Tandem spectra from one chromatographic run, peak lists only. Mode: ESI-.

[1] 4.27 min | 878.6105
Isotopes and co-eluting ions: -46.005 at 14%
176.0946 (100); 293.1698 (37); 410.2437 (12); 527.3176 (12); 295.1534 (8); 178.0657 (4); 819.0485 (4); 85.0316 (3); 134.0781 (3); 177.8220 (3); 292.2657 (3); 292.8162 (3); 293.0254 (3); 293.3406 (3)

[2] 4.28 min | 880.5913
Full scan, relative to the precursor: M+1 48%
178.0694 (100); 295.1461 (33); 176.0890 (7); 412.2243 (7); 529.3268 (7); 134.0797 (4)

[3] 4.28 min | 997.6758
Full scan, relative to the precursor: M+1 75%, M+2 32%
178.0732 (100); 295.1510 (91); 529.3041 (76); 646.3801 (24); 412.2328 (17); 293.1674 (10); 176.0890 (7); 294.1716 (7); 527.3241 (7); 60.9992 (3); 177.0937 (3); 528.3120 (3); 528.9938 (3); 646.5480 (3)

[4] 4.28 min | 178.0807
60.9948 (100); 59.0147 (12); 58.0064 (6)

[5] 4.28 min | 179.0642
61.9877 (100); 60.9937 (49); 59.0136 (27); 41.9996 (5)

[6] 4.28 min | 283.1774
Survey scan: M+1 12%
130.0890 (100); 61.9866 (36); 59.0147 (12); 201.0265 (6); 42.0015 (3); 124.0413 (3); 148.0507 (3); 150.0477 (3); 151.0443 (3); 152.0495 (3); 157.0405 (3); 167.0191 (3); 223.0750 (3)

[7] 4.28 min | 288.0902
130.0890 (100); 61.9866 (14); 226.0358 (10); 88.0382 (7); 155.0778 (7); 59.0180 (3); 109.0362 (3); 110.0349 (3); 131.0927 (3); 157.0352 (3); 171.0974 (3); 226.1584 (3); 228.0114 (3); 283.2644 (3)

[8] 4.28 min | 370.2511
130.0826 (100); 59.0136 (28); 226.0401 (28); 288.0885 (28); 83.0502 (14); 119.0328 (14); 191.0981 (14); 352.2279 (14); 63.9626 (12); 75.0062 (12); 98.0215 (12); 100.0451 (12); 112.0533 (12); 122.0740 (12)

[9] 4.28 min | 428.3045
311.1591 (100); 130.0922 (67); 352.2675 (67); 370.2393 (67); 98.0284 (33); 257.1931 (33); 366.2562 (33); 384.2243 (33); 410.2721 (33); 72.0099 (29); 78.9190 (29); 87.0075 (29); 88.0395 (29); 89.0233 (29)

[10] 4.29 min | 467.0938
111.0159 (100); 281.0031 (24); 142.0511 (12); 211.0184 (12); 287.1852 (12); 363.1860 (12); 449.3012 (12); 72.0051 (10); 78.9602 (10); 83.0502 (10); 89.0272 (10); 127.0535 (10); 129.0141 (10); 130.0874 (10)

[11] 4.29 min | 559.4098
428.2903 (100); 130.0890 (48); 172.1025 (32); 59.0126 (16); 186.1304 (16); 243.1797 (16); 257.1863 (16); 396.2388 (16); 426.8199 (16); 499.2831 (16); 515.2059 (16); 529.2589 (16); 61.9866 (14); 98.0229 (14)

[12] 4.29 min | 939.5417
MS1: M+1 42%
428.2844 (100); 354.0739 (50); 471.1904 (50); 559.2872 (50); 130.0858 (43); 297.0396 (43); 376.1275 (43); 411.1693 (43); 430.2935 (43); 470.1842 (43); 499.3365 (43); 515.2441 (43); 560.0718 (43); 579.9029 (43)

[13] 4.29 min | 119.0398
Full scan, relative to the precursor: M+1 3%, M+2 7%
59.0158 (100)

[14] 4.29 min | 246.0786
130.0890 (100); 59.0126 (50); 114.0570 (50); 143.9433 (50); 65.9982 (43); 69.0338 (43); 85.0096 (43); 86.9773 (43); 100.9509 (43); 109.0157 (43); 111.0218 (43); 112.0414 (43); 122.0429 (43); 125.0152 (43)

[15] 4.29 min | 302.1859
74.0261 (100); 147.0470 (100); 87.0560 (67); 164.0720 (67); 214.1534 (67); 61.9910 (33); 72.0111 (33); 143.1183 (33); 155.1111 (33); 258.1270 (33); 57.0334 (29); 75.0075 (29); 88.0435 (29); 96.0076 (29)

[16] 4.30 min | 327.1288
83.0477 (100); 130.0890 (92); 154.0610 (41); 243.1731 (41); 283.2432 (41); 110.0732 (28); 112.0741 (28); 116.0679 (28); 128.0359 (28); 179.1080 (28); 309.2385 (28); 81.0315 (14); 99.0552 (14); 100.0774 (14)

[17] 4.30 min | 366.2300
130.0874 (100); 154.0662 (100); 327.2315 (100); 83.0093 (50); 88.0342 (50); 93.0333 (50); 101.0215 (50); 110.0658 (50); 116.0422 (50); 193.1062 (50); 211.1348 (50); 218.0993 (50); 322.1771 (50); 41.9987 (43)

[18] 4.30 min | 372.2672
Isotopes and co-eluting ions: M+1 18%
130.0858 (100); 255.2339 (21); 59.0136 (11); 150.0185 (11); 294.2126 (11); 146.0467 (5); 156.0594 (5); 212.0465 (5); 59.9642 (5); 61.9888 (5); 63.9615 (5); 74.0224 (5); 80.9152 (5); 95.0612 (5)

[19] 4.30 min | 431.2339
383.1893 (100); 130.0906 (50); 166.0616 (50); 181.0598 (50); 369.1720 (50); 387.1830 (50); 401.2056 (50); 59.0169 (25); 139.0506 (25); 167.0482 (25); 184.0827 (25); 187.0941 (25); 198.0924 (25); 210.0866 (25)

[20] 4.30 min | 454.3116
186.1228 (100); 114.0540 (50); 172.0159 (50); 185.0736 (50); 212.1284 (50); 246.0943 (50); 370.2177 (50); 436.2638 (50); 70.0310 (43); 174.9850 (43); 175.9921 (43); 180.0703 (43); 181.0088 (43); 188.0892 (43)

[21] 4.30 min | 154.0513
41.9969 (100); 85.0018 (100); 111.0026 (100); 112.0116 (100); 127.0282 (50); 41.0137 (43); 57.9915 (43); 58.9953 (43); 81.9576 (43); 83.0323 (43); 99.0020 (43)

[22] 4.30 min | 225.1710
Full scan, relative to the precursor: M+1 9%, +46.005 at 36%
124.0069 (100); 83.0515 (44); 59.0147 (22); 79.9611 (9); 82.0696 (9); 149.0115 (9); 41.9978 (4); 81.0378 (4); 106.9784 (4); 125.0623 (4); 181.0371 (4); 207.1556 (4); 45.9928 (4); 61.9888 (4)

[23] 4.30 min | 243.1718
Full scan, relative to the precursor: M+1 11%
181.1582 (100); 225.1578 (75); 59.0126 (50); 98.0284 (50); 41.9996 (25); 56.9930 (25); 81.9551 (25); 112.9820 (25); 126.0007 (25); 156.0032 (25); 159.0280 (25); 171.0717 (25); 182.0900 (25); 55.0212 (21)

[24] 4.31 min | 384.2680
83.0528 (100); 130.0858 (100); 127.0392 (67); 284.1971 (67); 81.0302 (33); 88.0435 (33); 110.0732 (33); 126.0244 (33); 135.0236 (33); 163.0368 (33); 196.1096 (33); 240.1301 (33); 267.0328 (33); 297.1317 (33)

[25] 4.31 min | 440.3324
218.0993 (100); 219.1029 (88); 88.0408 (56); 146.0857 (13); 89.0432 (10); 147.0845 (10); 71.0093 (7); 243.1688 (7); 384.2574 (7); 59.0158 (3); 72.0099 (3); 83.0490 (3); 99.0384 (3); 198.0390 (3)

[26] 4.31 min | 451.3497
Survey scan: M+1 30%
230.1362 (100); 448.2295 (45); 142.0545 (30); 154.0453 (30); 225.1641 (30); 227.1443 (30); 315.1480 (30); 42.0015 (15); 186.0173 (15); 229.0290 (15); 333.2353 (15); 367.2870 (15); 389.1821 (15); 433.3247 (15)

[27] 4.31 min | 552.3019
451.3142 (100); 384.1858 (75); 201.0245 (50); 395.1989 (50); 200.0593 (25); 209.1120 (25); 227.1232 (25); 433.3072 (25); 118.9531 (21); 127.0377 (21); 135.0317 (21); 138.0713 (21); 162.0603 (21); 164.0648 (21)

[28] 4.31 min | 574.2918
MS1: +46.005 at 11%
171.0074 (100); 78.9564 (14); 178.9651 (14); 200.0514 (14); 340.0500 (14); 358.9722 (14); 432.0911 (14); 552.2737 (14); 96.9448 (12); 115.0557 (12); 135.0399 (12); 208.0526 (12); 218.1138 (12); 220.0107 (12)

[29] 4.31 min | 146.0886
42.0014 (100); 72.0146 (100); 84.0495 (100)

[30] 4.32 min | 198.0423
112.0086 (100); 139.0207 (22); 111.0069 (14); 125.0151 (14); 127.0296 (14); 41.9969 (7); 72.0063 (7); 80.9632 (7); 81.9486 (7); 99.0048 (7); 138.0201 (7); 57.9764 (6); 59.0007 (6); 60.0186 (6)

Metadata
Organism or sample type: Haliotis discus hannai
Acquired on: ABI Sciex 5600 TripleTOF
Preparation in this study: Hepatopancreas of three pooled abalones ground in liquid nitrogen, extracted with methanol:acetonitrile:water 2:2:1, dried and reconstituted; HILIC UHPLC (BEH Amide) on TripleTOF 6600, positive and negative mode.
Treatment: 31 °C acute heat for 3 hours
Method: negative ion mode, HILIC
Material: hepatopancreas
Acclimation: 30 °C for 62 days
Sample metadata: chromatography: HILIC; Acquity UPLC BEH Amide (100 x 2.1mm, 1.7µm)
Title: Metabolomics Adaptation of Juvenile Pacific Abalone Haliotis discus hannai to Heat Stress
